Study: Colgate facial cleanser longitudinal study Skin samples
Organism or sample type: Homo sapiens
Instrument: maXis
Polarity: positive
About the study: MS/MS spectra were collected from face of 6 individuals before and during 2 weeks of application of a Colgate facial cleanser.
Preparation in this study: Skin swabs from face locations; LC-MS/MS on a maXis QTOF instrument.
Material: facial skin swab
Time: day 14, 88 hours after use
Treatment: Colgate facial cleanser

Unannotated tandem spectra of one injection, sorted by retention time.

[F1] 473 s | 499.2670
strong (>30%): 499.266
medium (5-30%): 497.363
weak (<5%): 94.073 125.098 133.090 151.098 163.110 193.052 200.200 201.077 201.189 213.107 214.073 223.209 243.247 279.170 286.216 297.235 381.279 409.330 463.357 496.352

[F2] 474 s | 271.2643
strong (>30%): 85.102 87.087 101.061 103.073 116.965 150.145 167.136 173.161 177.160 191.184 213.156 229.212 230.143 231.119 233.217 252.235 253.015 253.133
medium (5-30%): 217.876

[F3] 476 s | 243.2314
strong (>30%): 215.195 243.228
medium (5-30%): 95.085 109.097 121.107 177.164 178.159 215.163 216.204 233.187 233.210
weak (<5%): 97.101 101.061 154.129 201.159 216.034 225.151 241.213

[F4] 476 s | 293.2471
strong (>30%): 293.243
medium (5-30%): 95.083 123.117 125.071 125.095 135.075 137.131 147.119 149.136 165.128 177.163 205.117 209.158 223.164 237.104 237.183 243.206 245.236 261.228 263.196 273.264 291.265

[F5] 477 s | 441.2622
strong (>30%): 441.258
medium (5-30%): 439.320
weak (<5%): 109.100 121.106 137.135 141.053 163.144 175.102 177.160 219.174 239.179 242.267 255.220 285.188 308.175 309.274 377.142 380.197 421.299 422.339 423.342 439.246

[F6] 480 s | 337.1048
strong (>30%): 97.063 97.095 99.123 139.113 165.042 177.128 178.158 180.151 194.075 219.207 223.079 238.151 277.182 279.254 279.270 291.272 297.267 319.287 321.248 335.168 335.219
medium (5-30%): 273.209

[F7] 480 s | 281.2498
strong (>30%): 161.132 217.193 235.205
medium (5-30%): 98.106 109.111 121.093 125.136 129.091 137.098 149.024 151.147 152.140 155.113 157.131 175.149 200.171 207.213 231.212 235.233 236.209 245.222 263.232

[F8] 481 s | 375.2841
strong (>30%): 123.117 373.272
medium (5-30%): 149.057 195.140 214.223 290.020 373.351

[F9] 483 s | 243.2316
strong (>30%): 243.229
weak (<5%): 97.095 101.059 103.073 111.081 117.092 125.130 135.113 139.102 173.160 193.189 215.217

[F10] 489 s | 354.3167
strong (>30%): 85.047 99.063 146.112 157.107 167.066 181.155 195.101 225.061 241.092 251.082 254.134 268.249 312.187 313.289 330.129 331.283 332.268 332.295 349.324 350.315 352.312
medium (5-30%): 331.704

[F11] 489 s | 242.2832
strong (>30%): 242.280
medium (5-30%): 215.206
weak (<5%): 119.096 224.169

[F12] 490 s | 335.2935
strong (>30%): 335.289
medium (5-30%): 93.067 94.078 96.087 101.061 135.026 135.072 137.134 159.111 165.120 167.110 175.144 181.114 184.143 192.139 209.151 223.178 229.200 243.197 271.228 299.269 333.178

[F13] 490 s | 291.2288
strong (>30%): 171.122 233.109 273.189

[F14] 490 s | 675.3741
strong (>30%): 675.365
medium (5-30%): 175.134 177.100 233.185 243.119 555.371 555.410 673.443
weak (<5%): 115.072 133.091 247.129 254.213 346.234 407.183 424.310 439.351 483.362 509.303 544.441 556.430 639.417 673.520

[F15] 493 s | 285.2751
strong (>30%): 285.278
medium (5-30%): 85.098 89.060 95.083 97.061 97.108 103.063 117.088 145.121 167.143 187.177 202.182 205.186 215.200 230.208 243.242 253.224 269.244 283.248
weak (<5%): 122.103

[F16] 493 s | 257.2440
strong (>30%): 229.217 257.243
medium (5-30%): 111.120
weak (<5%): 125.094 200.997 209.196 215.203 221.034 225.238 239.167 247.226

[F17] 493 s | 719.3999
strong (>30%): 719.398
medium (5-30%): 117.088 599.446 639.495 717.508
weak (<5%): 175.125 188.107 193.084 236.957 271.102 291.196 317.171 326.110 337.103 356.219 377.213 391.231 425.369 599.500 599.540 600.455 717.459

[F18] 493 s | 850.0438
strong (>30%): 807.991 850.049
medium (5-30%): 155.000 195.093 228.922 245.932 339.929 357.951 361.147 397.161 426.353 431.946 451.958 466.362 531.346 537.349 603.406 675.966 809.023 809.999 847.570 848.505

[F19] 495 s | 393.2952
strong (>30%): 393.290
medium (5-30%): 107.087 109.065 111.112 112.052 151.098 185.156 191.138 231.028 264.208 285.273 297.249 353.265 391.200 391.265 391.306
weak (<5%): 291.258 333.278 335.154 349.277 359.318 375.354

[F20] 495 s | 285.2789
strong (>30%): 285.283
medium (5-30%): 89.060 111.090 123.085 127.077 136.118 177.156 191.183 203.162 215.190 269.161
weak (<5%): 240.772

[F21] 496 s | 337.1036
strong (>30%): 95.053 97.098 155.031 230.019 260.116 271.162 282.289 289.267 293.283 335.162 335.185 335.241
medium (5-30%): 203.200

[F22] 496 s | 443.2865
strong (>30%): 443.283
medium (5-30%): 142.107 156.099 169.046 177.989 187.118 191.176 199.127 207.107 225.224 227.205 239.172 244.229 245.190 254.105 255.126 269.253 284.283 285.263 309.261 424.274 441.347

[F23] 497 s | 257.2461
strong (>30%): 229.218 257.244
medium (5-30%): 230.224 247.222
weak (<5%): 96.090 97.106 98.100 104.080 111.116 113.103 117.083 136.119 139.114 141.166 177.115 179.116 179.178 211.191 230.041 233.201 238.191 248.225

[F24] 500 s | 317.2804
strong (>30%): 177.159 191.176 299.273 317.276
medium (5-30%): 85.065 95.081 107.071 109.096 119.084 143.068 145.100 149.136 163.142 175.138 192.174 193.158 203.173 217.199 219.174 219.210 235.196 257.219

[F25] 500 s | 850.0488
strong (>30%): 807.994 847.585
medium (5-30%): 161.046 175.995 183.099 217.166 229.151 229.181 237.132 245.925 305.205 319.939 451.974 471.939 471.971 615.377 676.000 809.014 810.805 848.543
weak (<5%): 236.950 308.103

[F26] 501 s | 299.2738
strong (>30%): 83.092 163.142 299.276
medium (5-30%): 153.122 189.171 191.184 257.238 258.233 259.106 297.269

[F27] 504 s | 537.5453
strong (>30%): 282.276
medium (5-30%): 135.113 250.237 266.237 266.273 281.302 283.273 284.244 299.311 314.261 319.258 400.119 469.329 521.449 521.484
weak (<5%): 187.110 211.149 249.230 254.248 337.126 490.269 535.373

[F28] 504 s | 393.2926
strong (>30%): 393.297
medium (5-30%): 99.897 124.056 149.034 165.062 177.071 179.081 195.124 263.130 264.189 279.113 293.163 332.133 346.176 349.183 357.240 391.263 391.302

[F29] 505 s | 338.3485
strong (>30%): 109.099 114.091 268.245 321.284 321.332 322.286
medium (5-30%): 97.069 97.107 111.121 115.090 121.103 135.118 142.125 151.160 181.033 191.174 205.188 212.208 254.231 303.283 303.345 322.347

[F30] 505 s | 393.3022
strong (>30%): 393.304
medium (5-30%): 149.025 167.043 281.176
weak (<5%): 95.084 112.083 139.088 150.004 150.028 168.034 171.103 179.184 275.167 280.176 287.273 290.147 303.235 319.222 333.230 333.273 391.164 391.230

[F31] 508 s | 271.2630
strong (>30%): 243.250 271.260
medium (5-30%): 96.082 99.115 109.102 117.080 125.083 137.089 149.122 159.131 201.154 209.159 211.186 223.206 243.206 244.211 244.234 254.109 261.207 261.240 262.251
weak (<5%): 269.259

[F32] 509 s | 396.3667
strong (>30%): 93.072 119.094 121.096 123.121 133.100 145.102 159.119 173.139 227.162 394.309
medium (5-30%): 95.090 107.087 109.104 117.069 160.120 173.116 176.144 179.177 185.137 227.195 255.224 301.291

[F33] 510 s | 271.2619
strong (>30%): 243.241 244.241
medium (5-30%): 76.038 83.087 85.102 95.088 97.092 101.059 111.109 111.124 121.103 126.095 135.118 173.162 181.162 205.195 207.212 223.207 229.227 237.198 261.249 262.250

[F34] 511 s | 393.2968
strong (>30%): 99.082 121.096 149.022 159.125 174.998 229.149 280.158 299.191 333.108 391.254 391.294 391.319
medium (5-30%): 233.151 251.104 281.180 316.268 325.224 338.192 391.143

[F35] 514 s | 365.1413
strong (>30%): 93.073 111.078 124.047 125.100 133.099 163.148 177.022 181.070 195.062 253.143 265.147 305.264 307.148 363.177 363.257
medium (5-30%): 129.970

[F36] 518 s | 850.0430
strong (>30%): 808.004 850.049
medium (5-30%): 117.089 675.979 808.988 847.607
weak (<5%): 118.084 235.124 236.958 247.941 292.223 299.929 350.277 385.248 411.948 419.316 434.984 451.958 471.960 533.374 543.976 583.988

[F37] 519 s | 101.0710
strong (>30%): 100.073 101.069

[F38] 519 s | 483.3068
strong (>30%): 483.310
medium (5-30%): 309.285 481.245 481.362
weak (<5%): 95.078 111.040 173.157 183.054 187.146 226.221 229.177 254.108 325.229 336.302 342.261 393.214 421.304 422.295 441.308 464.425 480.499 481.430

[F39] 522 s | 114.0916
strong (>30%): 114.092
medium (5-30%): 114.031

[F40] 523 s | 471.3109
strong (>30%): 471.315
medium (5-30%): 80.946 95.048 119.088 145.101 229.137 241.194 255.226 270.228 297.273 298.284 357.274 413.332 469.172 469.237 469.290 469.327 469.381
weak (<5%): 411.174

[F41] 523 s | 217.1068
strong (>30%): 217.103
medium (5-30%): 147.089 180.088 205.911
weak (<5%): 124.049

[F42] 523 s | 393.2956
strong (>30%): 393.295
medium (5-30%): 80.945 111.049 123.121 147.116 168.042 177.164 199.081 225.114 248.142 253.104 298.261 321.103 343.072 377.099 377.372 391.115 391.199

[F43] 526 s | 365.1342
strong (>30%): 365.130
medium (5-30%): 87.043 101.094 111.121 127.071 135.117 211.134 213.217 234.027 289.171 289.218 291.265 305.130 305.168 363.242
weak (<5%): 363.175

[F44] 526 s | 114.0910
strong (>30%): 114.092
medium (5-30%): 113.068

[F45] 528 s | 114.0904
strong (>30%): 114.092
medium (5-30%): 113.070

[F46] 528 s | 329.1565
strong (>30%): 286.280 329.157
medium (5-30%): 149.054 172.980 174.997 185.064 253.031 257.070 270.277 282.280 288.130 327.247

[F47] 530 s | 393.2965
strong (>30%): 393.296
medium (5-30%): 101.062 109.099 111.070 149.016 165.086 167.033 168.032 184.126 223.072 223.103 237.143 247.176 297.248 331.147 333.191 354.375 391.134 391.205 391.266 391.325 391.348

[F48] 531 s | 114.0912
strong (>30%): 114.091
medium (5-30%): 114.037

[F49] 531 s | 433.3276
strong (>30%): 433.323
medium (5-30%): 99.076 137.091 196.982 197.002 209.147 220.029 226.071 230.157 233.105 289.144 289.180 360.267 375.302 431.241 431.369
weak (<5%): 263.744 281.173 303.239 359.209

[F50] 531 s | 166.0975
strong (>30%): 166.097
weak (<5%): 150.435

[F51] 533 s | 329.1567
strong (>30%): 329.157
medium (5-30%): 149.061 185.148 197.079 205.193 211.094 257.247 264.131 267.193 268.259 270.271 285.100 287.139 291.266 313.235 327.113 327.341

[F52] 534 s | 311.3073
strong (>30%): 247.251 265.263 311.308
medium (5-30%): 97.069 99.085 109.103 113.101 125.135 129.096 130.098 136.125 149.140 155.150 163.152 206.201 215.100 227.182 227.212 241.227 248.255 270.287 295.249

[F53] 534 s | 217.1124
strong (>30%): 217.114
weak (<5%): 116.461 208.212

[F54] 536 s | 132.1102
strong (>30%): 121.967
medium (5-30%): 86.102 122.965 122.987
weak (<5%): 122.116

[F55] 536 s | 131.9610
strong (>30%): 121.963
medium (5-30%): 103.950 116.952

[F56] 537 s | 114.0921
strong (>30%): 114.090
medium (5-30%): 113.062

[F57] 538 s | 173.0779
strong (>30%): 173.078
medium (5-30%): 127.148

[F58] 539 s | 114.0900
strong (>30%): 114.092
medium (5-30%): 114.050 114.567
weak (<5%): 114.349

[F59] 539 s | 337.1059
strong (>30%): 337.104
medium (5-30%): 95.086 97.061 111.124 114.074 125.079 147.120 165.134 169.120 170.156 177.030 191.186 195.176 273.264 291.275 300.276 303.322 319.213 321.317 335.189 335.340
weak (<5%): 85.060

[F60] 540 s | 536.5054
strong (>30%): 282.282 536.509
medium (5-30%): 123.080 130.124 159.054 173.153 203.111 207.173 263.262 280.247 280.273 281.300 298.278 298.813 299.295 355.085 457.286 475.339 497.300 517.501 518.472 519.497

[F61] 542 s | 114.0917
strong (>30%): 114.090
medium (5-30%): 113.068 113.897 114.057

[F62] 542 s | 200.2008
strong (>30%): 169.053 200.198
medium (5-30%): 107.084 154.864 179.034 183.145

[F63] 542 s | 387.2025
strong (>30%): 387.202
medium (5-30%): 98.985 118.078 123.076 149.135 151.115 243.196 249.107 325.024 327.079 328.148 331.128 341.188 342.200 368.327 370.191 370.233 371.202 385.178 385.291
